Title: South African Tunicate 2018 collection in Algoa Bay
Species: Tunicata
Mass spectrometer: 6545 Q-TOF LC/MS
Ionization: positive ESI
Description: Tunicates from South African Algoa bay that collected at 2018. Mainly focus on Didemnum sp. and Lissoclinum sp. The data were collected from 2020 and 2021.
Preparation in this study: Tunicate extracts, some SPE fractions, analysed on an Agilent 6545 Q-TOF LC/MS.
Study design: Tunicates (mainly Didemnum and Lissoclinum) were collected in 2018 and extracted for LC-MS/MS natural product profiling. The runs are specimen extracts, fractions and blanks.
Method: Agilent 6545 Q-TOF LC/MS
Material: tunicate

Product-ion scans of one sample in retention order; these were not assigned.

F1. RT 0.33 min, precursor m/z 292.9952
# peak_mz,Abund
136.9665,4.1
154.9777,62.5
172.9884,72.5
214.9811,100.0
232.9917,89.2
256.0078,3.6

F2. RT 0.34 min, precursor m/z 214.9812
# peak_mz,Abund
101.0032,11.2
136.9668,3.1
139.9539,4.2
154.9777,85.4
156.0654,5.5
157.9651,3.8
169.1334,12.1
172.9884,100.0
214.9810,16.0

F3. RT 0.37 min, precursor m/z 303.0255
# peak_mz,Abund
137.0114,10.8
146.9962,8.0
155.0221,4.2
157.0970,3.7
165.0066,100.0
183.0170,20.5
219.9841,3.3
225.0100,64.8

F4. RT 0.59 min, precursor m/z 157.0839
# peak_mz,Abund
79.0214,100.0
157.0836,38.2

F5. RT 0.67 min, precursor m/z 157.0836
# peak_mz,Abund
79.0214,100.0
157.0837,55.1

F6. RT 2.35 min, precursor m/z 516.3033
# peak_mz,Abund
86.0965,46.3
157.1335,65.6
171.1492,30.0
185.1283,100.0
199.1442,20.9
213.1583,3.5
233.1135,14.9
239.1755,14.0
256.1649,5.3
261.1452,3.5
284.1967,56.7
332.1808,6.5
355.2709,6.9
383.2653,9.0
516.3047,4.4

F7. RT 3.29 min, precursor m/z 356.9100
# peak_mz,Abund
90.9766,100.0
158.9637,4.2
220.9344,85.4
288.9219,37.8

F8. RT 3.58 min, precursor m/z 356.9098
# peak_mz,Abund
90.9766,100.0
158.9638,3.4
220.9346,85.0
288.9220,33.4

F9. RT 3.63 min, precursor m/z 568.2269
# peak_mz,Abund
81.0701,2.6
109.0263,1.9
124.9374,19.5
142.9473,2.9
158.0946,2.2
167.9796,37.4
180.9647,2.4
185.9902,16.0
198.9743,6.4
292.1690,2.6
292.9510,2.4
304.8899,2.7
357.1646,4.9
371.1803,14.1
377.2141,3.1
423.2332,10.2
507.1725,47.4
525.1830,4.8
568.2251,100.0

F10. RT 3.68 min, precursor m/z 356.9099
# peak_mz,Abund
90.9766,100.0
158.9638,5.4
220.9345,79.0
288.9217,30.8

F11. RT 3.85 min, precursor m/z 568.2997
# peak_mz,Abund
109.0759,29.5
126.1024,27.7
129.0544,4.1
131.0856,3.7
132.9120,3.4
137.9455,4.1
139.8714,3.4
173.0805,4.6
193.1207,4.5
232.1436,6.2
261.1650,4.9
351.1185,3.9
367.8367,4.2
409.2089,3.9
412.7740,3.9
448.7170,4.8
472.2932,19.8
532.3167,75.8
568.2933,100.0

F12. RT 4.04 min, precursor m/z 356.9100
# peak_mz,Abund
90.9766,100.0
158.9639,4.3
220.9344,81.6
288.9220,34.5

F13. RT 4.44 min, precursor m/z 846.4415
# peak_mz,Abund
107.0855,5.0
119.0855,100.0
129.0545,3.0
135.0803,29.6
281.1383,5.6
415.2114,20.4

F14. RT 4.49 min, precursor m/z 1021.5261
# peak_mz,Abund
91.0541,3.6
120.9661,24.6
164.0083,18.5
195.0025,7.1
359.2571,8.3
381.2398,17.0
399.2501,6.3
461.2063,20.1
479.2168,91.2
522.2586,100.0

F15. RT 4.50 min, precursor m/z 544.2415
# peak_mz,Abund
86.0951,8.0
104.1054,7.2
124.9357,24.7
124.9996,3.7
142.9461,4.7
167.9795,50.0
184.0732,63.7
185.0768,20.0
185.9899,12.3
186.0779,12.5
234.9934,3.1
483.1879,100.0
501.1977,5.8
544.2410,79.8

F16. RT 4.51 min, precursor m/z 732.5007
# peak_mz,Abund
86.0963,3.4
184.0733,42.3
282.2790,19.6
300.2893,18.3
318.3002,100.0

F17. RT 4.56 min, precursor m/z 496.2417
# peak_mz,Abund
104.1067,9.1
124.9376,9.7
127.0321,3.5
139.0323,3.1
140.0682,5.6
167.9797,34.9
184.0731,13.6
185.0762,3.0
435.1880,100.0
453.1973,3.4
496.2405,39.3

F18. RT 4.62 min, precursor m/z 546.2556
# peak_mz,Abund
124.9375,32.7
142.9479,6.6
167.9797,46.2
185.9902,19.8
198.9741,2.8
204.0015,1.5
234.9959,1.9
349.2111,2.4
485.2046,26.7
503.2149,7.6
546.2565,100.0

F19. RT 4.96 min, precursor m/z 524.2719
# peak_mz,Abund
124.9375,14.5
142.9478,3.1
167.9797,36.4
184.0731,13.0
185.0765,5.5
185.9899,8.4
417.2070,4.4
435.2182,30.3
453.2285,12.5
463.2191,100.0
478.2591,23.8
481.2284,5.6
524.2720,64.7

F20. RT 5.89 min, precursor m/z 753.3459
# peak_mz,Abund
76.9544,3.3
86.0962,4.1
133.0619,4.3
149.0576,6.6
150.0650,5.0
184.0731,11.0
192.0756,11.2
229.1198,13.7
273.1444,3.9
287.1254,8.3
288.1339,6.0
300.9224,3.9
327.1555,5.6
337.1764,11.6
339.1924,10.2
355.1872,71.1
356.1958,14.9
357.2020,17.0
387.1592,11.7
421.1498,27.1
423.0824,3.9
441.1483,5.3
542.6183,3.7
570.5171,6.7
735.3284,3.7
753.3448,100.0

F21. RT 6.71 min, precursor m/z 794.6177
# peak_mz,Abund
86.0965,11.3
124.9997,5.7
184.0732,100.0
185.0767,15.3

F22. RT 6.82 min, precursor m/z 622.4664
# peak_mz,Abund
109.0048,7.4
126.0314,50.9
604.4487,100.0

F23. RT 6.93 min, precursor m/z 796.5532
# peak_mz,Abund
86.0965,11.1
125.0002,5.3
184.0733,87.3
185.0767,5.2
186.0780,4.9
320.2602,3.5
668.4366,7.7
796.5546,100.0

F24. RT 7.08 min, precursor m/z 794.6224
# peak_mz,Abund
86.0965,10.7
124.9999,4.8
184.0733,100.0
185.0769,11.9

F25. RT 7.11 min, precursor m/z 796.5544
# peak_mz,Abund
86.0965,13.9
124.9995,4.7
184.0731,100.0
185.0766,8.8
186.0783,3.3
611.5387,3.6
796.5547,75.9

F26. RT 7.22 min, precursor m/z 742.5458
# peak_mz,Abund
86.0966,22.4
124.9998,3.1
146.9818,27.8
184.0733,100.0
537.4871,5.8
559.4658,8.0
683.4603,8.9
742.5361,11.8

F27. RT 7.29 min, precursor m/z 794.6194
# peak_mz,Abund
86.0965,10.3
124.9998,5.6
184.0733,100.0
185.0768,10.2

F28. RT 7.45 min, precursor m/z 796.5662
# peak_mz,Abund
86.0965,12.6
124.9998,6.6
184.0732,100.0
185.0768,10.9
186.0776,4.8
668.4337,5.2
796.5543,34.1

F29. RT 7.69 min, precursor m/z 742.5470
# peak_mz,Abund
86.0966,18.9
124.9999,4.7
146.9817,27.5
184.0733,100.0
537.4846,6.6
559.4677,11.4
683.4592,13.1
742.5364,13.8

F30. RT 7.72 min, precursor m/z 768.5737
# peak_mz,Abund
86.0965,17.2
124.9999,4.7
146.9816,14.6
167.9796,4.8
184.0733,100.0
185.0770,11.0
186.0779,5.5
585.4861,7.5
709.4767,6.3

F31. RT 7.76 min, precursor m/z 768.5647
# peak_mz,Abund
86.0965,15.0
124.9997,6.1
146.9817,11.9
167.9798,5.5
184.0733,100.0
185.0767,7.2
186.0778,5.2
585.4822,4.9
709.4755,5.0

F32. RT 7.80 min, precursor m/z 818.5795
# peak_mz,Abund
83.0857,3.5
86.0965,23.9
97.1012,3.8
124.9996,5.3
146.9816,7.7
184.0732,100.0
635.5002,37.7
759.4935,19.2
818.5716,10.9

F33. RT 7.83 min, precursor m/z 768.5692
# peak_mz,Abund
86.0965,18.1
124.9999,6.7
146.9817,19.2
167.9796,4.0
184.0733,100.0
185.0767,7.1
186.0782,4.3
563.5076,3.3
585.4839,8.0
709.4763,6.4

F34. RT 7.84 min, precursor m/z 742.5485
# peak_mz,Abund
86.0965,20.8
124.9998,5.3
146.9817,27.5
184.0732,100.0
441.3400,7.3
537.4830,5.6
559.4656,10.0
683.4607,10.2
742.5377,12.9

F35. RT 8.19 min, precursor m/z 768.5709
# peak_mz,Abund
86.0965,11.0
91.0541,3.0
124.9997,5.2
146.9818,3.6
184.0733,100.0
359.2580,16.7
378.2764,3.7

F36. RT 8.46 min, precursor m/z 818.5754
# peak_mz,Abund
83.0857,3.2
86.0965,29.0
97.1012,3.0
124.9997,6.3
146.9816,7.9
184.0733,100.0
635.4999,41.8
759.4893,29.4
818.5659,15.2

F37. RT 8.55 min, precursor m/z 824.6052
# peak_mz,Abund
86.0965,10.5
124.9998,5.7
184.0733,100.0

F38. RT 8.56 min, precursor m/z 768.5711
# peak_mz,Abund
86.0965,11.2
124.9998,4.7
184.0733,100.0
359.2581,18.2
378.2766,3.7

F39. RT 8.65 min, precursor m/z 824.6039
# peak_mz,Abund
86.0964,10.4
124.9997,4.8
184.0732,100.0
824.5917,13.2

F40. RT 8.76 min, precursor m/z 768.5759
# peak_mz,Abund
86.0965,11.4
124.9998,5.2
146.9817,3.6
184.0733,100.0
359.2581,14.8
378.2766,3.0
768.5802,3.1
